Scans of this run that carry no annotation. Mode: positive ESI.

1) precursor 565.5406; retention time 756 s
Peak m/z & RelativeIntensity \\
264.2683 & 100 \\
282.2776 & 19 \\
265.2696 & 18 \\
262.2541 & 11 \\
252.2649 & 8 \\
562.5030 & 5 \\
310.3085 & 4 \\
546.5266 & 4 \\
335.1868 & 3 \\
283.2843 & 3 \\
223.0968 & 3 \\
280.2630 & 2 \\
147.0396 & 2 \\
448.3836 & 2 \\
139.0841 & 2 \\
248.2428 & 2 \\
528.5214 & 2 \\
477.2135 & 2 \\
109.1019 & 2 \\
225.0712 & 2 \\

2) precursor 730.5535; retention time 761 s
Peak m/z & RelativeIntensity \\
184.0746 & 100 \\
337.2752 & 24 \\
339.2891 & 15 \\
340.2873 & 5 \\
338.2830 & 4 \\
587.5312 & 3 \\
185.0773 & 3 \\
544.4931 & 3 \\
275.0372 & 3 \\
123.1208 & 3 \\
307.2958 & 2 \\
392.2871 & 2 \\
95.0897 & 2 \\
590.5411 & 2 \\

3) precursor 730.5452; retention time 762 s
Peak m/z & RelativeIntensity \\
184.0740 & 100 \\
337.2736 & 25 \\
339.2874 & 19 \\
340.2932 & 8 \\
338.2731 & 5 \\
307.2999 & 5 \\
730.5374 & 4 \\
392.2931 & 4 \\
185.0757 & 4 \\
146.9854 & 3 \\
341.2935 & 3 \\
390.2706 & 2 \\
263.2365 & 2 \\
448.3111 & 2 \\
670.5030 & 2 \\
265.2532 & 2 \\
275.0340 & 2 \\

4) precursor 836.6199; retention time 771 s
Peak m/z & RelativeIntensity \\
184.0741 & 100 \\
836.6193 & 16 \\
775.5268 & 15 \\
834.6047 & 12 \\
832.5863 & 10 \\
650.5196 & 8 \\
652.5299 & 8 \\
834.6581 & 8 \\
185.0790 & 7 \\
146.9833 & 7 \\
387.2909 & 6 \\
293.2775 & 5 \\
776.5105 & 5 \\
104.1095 & 4 \\
652.5837 & 4 \\
777.5803 & 4 \\
147.1198 & 4 \\
667.5430 & 4 \\
776.6092 & 4 \\
833.5925 & 4 \\
289.2563 & 4 \\
796.9808 & 3 \\
164.9909 & 3 \\
629.5416 & 3 \\
777.5355 & 3 \\
361.2610 & 3 \\
651.6810 & 3 \\
694.6271 & 3 \\

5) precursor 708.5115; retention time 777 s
Peak m/z & RelativeIntensity \\
184.0745 & 100 \\
607.3907 & 71 \\
551.3281 & 57 \\
663.4531 & 37 \\
608.3893 & 36 \\
495.2605 & 28 \\
664.4592 & 18 \\
665.4579 & 8 \\
552.3320 & 7 \\
185.0802 & 7 \\
147.0587 & 7 \\
563.5498 & 6 \\
706.5749 & 6 \\
439.2043 & 6 \\
180.1987 & 6 \\
532.5267 & 5 \\
497.2678 & 4 \\
165.0949 & 4 \\
440.2454 & 4 \\
269.1435 & 4 \\
607.4650 & 4 \\
185.1089 & 4 \\
97.0662 & 4 \\
564.5638 & 4 \\
496.2809 & 4 \\
361.2848 & 4 \\
503.4927 & 3 \\
107.0866 & 3 \\

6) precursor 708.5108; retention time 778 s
Peak m/z & RelativeIntensity \\
551.3270 & 100 \\
607.3896 & 59 \\
663.4514 & 58 \\
495.2682 & 51 \\
184.0732 & 47 \\
608.3891 & 36 \\
552.3270 & 31 \\
664.4586 & 25 \\
496.2667 & 15 \\
185.0740 & 11 \\
553.3240 & 9 \\
439.2034 & 9 \\
665.4656 & 6 \\
564.5439 & 5 \\
195.1035 & 5 \\
340.2931 & 5 \\
201.1775 & 5 \\
485.3721 & 4 \\
609.3882 & 4 \\
708.5174 & 4 \\
313.1564 & 3 \\
282.2784 & 3 \\
339.2824 & 3 \\
318.2229 & 3 \\
664.9758 & 3 \\
176.0797 & 3 \\
252.2673 & 3 \\
313.2599 & 3 \\

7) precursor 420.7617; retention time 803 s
Peak m/z & RelativeIntensity \\
355.1902 & 100 \\
335.1624 & 80 \\
163.0164 & 70 \\
184.0747 & 62 \\
336.1688 & 62 \\
356.1922 & 47 \\
333.1468 & 44 \\
295.9543 & 36 \\
351.1596 & 35 \\
213.9553 & 32 \\
227.9329 & 32 \\
339.2127 & 29 \\
189.0107 & 27 \\
353.1846 & 26 \\
86.1011 & 26 \\
343.1945 & 21 \\
256.0032 & 21 \\
255.0633 & 19 \\
95.0902 & 19 \\
125.0015 & 19 \\
375.2223 & 19 \\
271.9834 & 18 \\
274.0063 & 18 \\
164.0208 & 18 \\
357.2084 & 18 \\
333.1783 & 17 \\
334.1595 & 17 \\
365.2008 & 16 \\

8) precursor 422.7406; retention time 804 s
Peak m/z & RelativeIntensity \\
355.1932 & 100 \\
335.1685 & 48 \\
359.1634 & 35 \\
184.0720 & 35 \\
125.0037 & 28 \\
213.9516 & 27 \\
336.1718 & 26 \\
283.9617 & 25 \\
351.1591 & 25 \\
295.9604 & 23 \\
333.1393 & 21 \\
337.1757 & 19 \\
179.0505 & 18 \\
226.9420 & 18 \\
356.1981 & 18 \\
248.2422 & 18 \\
86.1034 & 17 \\
210.9637 & 16 \\
188.9043 & 16 \\
121.1046 & 16 \\
330.0419 & 16 \\
80.0689 & 15 \\
357.1535 & 15 \\
285.1291 & 15 \\
331.1314 & 15 \\
83.0900 & 14 \\
123.1196 & 14 \\
353.1898 & 14 \\

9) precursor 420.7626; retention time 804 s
Peak m/z & RelativeIntensity \\
335.1638 & 100 \\
355.1964 & 51 \\
86.1009 & 33 \\
351.1629 & 28 \\
255.9972 & 27 \\
333.1554 & 26 \\
336.1731 & 25 \\
124.9999 & 25 \\
334.1528 & 24 \\
244.9496 & 19 \\
269.9803 & 18 \\
357.2276 & 17 \\
226.9441 & 17 \\
163.0172 & 16 \\
353.1749 & 16 \\
322.2112 & 16 \\
176.9819 & 15 \\
97.1057 & 14 \\
339.2188 & 14 \\
343.3355 & 13 \\
363.1901 & 13 \\
383.1617 & 12 \\
375.2083 & 12 \\
337.1885 & 11 \\
359.2440 & 11 \\
273.9996 & 11 \\
295.9532 & 11 \\
151.0207 & 11 \\

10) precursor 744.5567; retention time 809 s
Peak m/z & RelativeIntensity \\
184.0751 & 100 \\
603.5349 & 54 \\
605.5478 & 52 \\
604.5355 & 37 \\
742.5756 & 24 \\
720.3678 & 16 \\
606.5576 & 13 \\
609.7816 & 12 \\
215.1536 & 11 \\
734.3895 & 11 \\
602.5236 & 10 \\
699.6592 & 10 \\
589.2736 & 10 \\
129.1084 & 9 \\
132.0820 & 9 \\
555.0292 & 9 \\
716.8719 & 9 \\
316.6815 & 9 \\
742.7451 & 9 \\
344.1274 & 9 \\
719.4038 & 9 \\
290.9287 & 9 \\
679.2415 & 9 \\
652.1725 & 9 \\
718.9658 & 9 \\
308.2950 & 9 \\
173.1307 & 8 \\
107.0583 & 8 \\

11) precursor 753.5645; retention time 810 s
Peak m/z & RelativeIntensity \\
361.2724 & 100 \\
362.2740 & 45 \\
611.5365 & 30 \\
613.5539 & 26 \\
392.2830 & 25 \\
753.5588 & 17 \\
390.2726 & 16 \\
339.2901 & 16 \\
85.1086 & 15 \\
751.5303 & 15 \\
729.4021 & 14 \\
655.6330 & 13 \\
691.0699 & 13 \\
617.7265 & 13 \\
748.1904 & 13 \\
337.2757 & 12 \\
387.2773 & 12 \\
614.5598 & 12 \\
600.8537 & 12 \\
120.0687 & 12 \\
136.0767 & 12 \\
646.7200 & 11 \\
286.1737 & 11 \\
630.9310 & 11 \\
749.9684 & 11 \\
484.2806 & 11 \\
703.2082 & 11 \\
107.0888 & 11 \\

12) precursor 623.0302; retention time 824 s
Peak m/z & RelativeIntensity \\
540.0139 & 100 \\
623.0344 & 95 \\
558.0154 & 76 \\
329.9612 & 55 \\
518.3391 & 47 \\
371.9827 & 44 \\
411.9694 & 38 \\
531.7977 & 34 \\
457.0115 & 30 \\
393.9763 & 29 \\
545.8662 & 29 \\
476.9876 & 27 \\
381.3749 & 26 \\
419.7129 & 26 \\
346.8701 & 25 \\
473.3677 & 25 \\
410.2978 & 24 \\
415.9767 & 24 \\
471.9034 & 24 \\
459.9518 & 24 \\
368.9574 & 23 \\
211.9663 & 22 \\
477.9755 & 21 \\
455.9734 & 21 \\

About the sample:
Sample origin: Homo sapiens
Instrument: maXis
Study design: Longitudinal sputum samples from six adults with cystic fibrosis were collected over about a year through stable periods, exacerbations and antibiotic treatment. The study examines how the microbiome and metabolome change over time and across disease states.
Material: sputum
Method: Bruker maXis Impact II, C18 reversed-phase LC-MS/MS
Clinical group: cystic fibrosis
Extract: ethyl acetate and methanol
Dataset: Longitudinal CF Sputum Samples
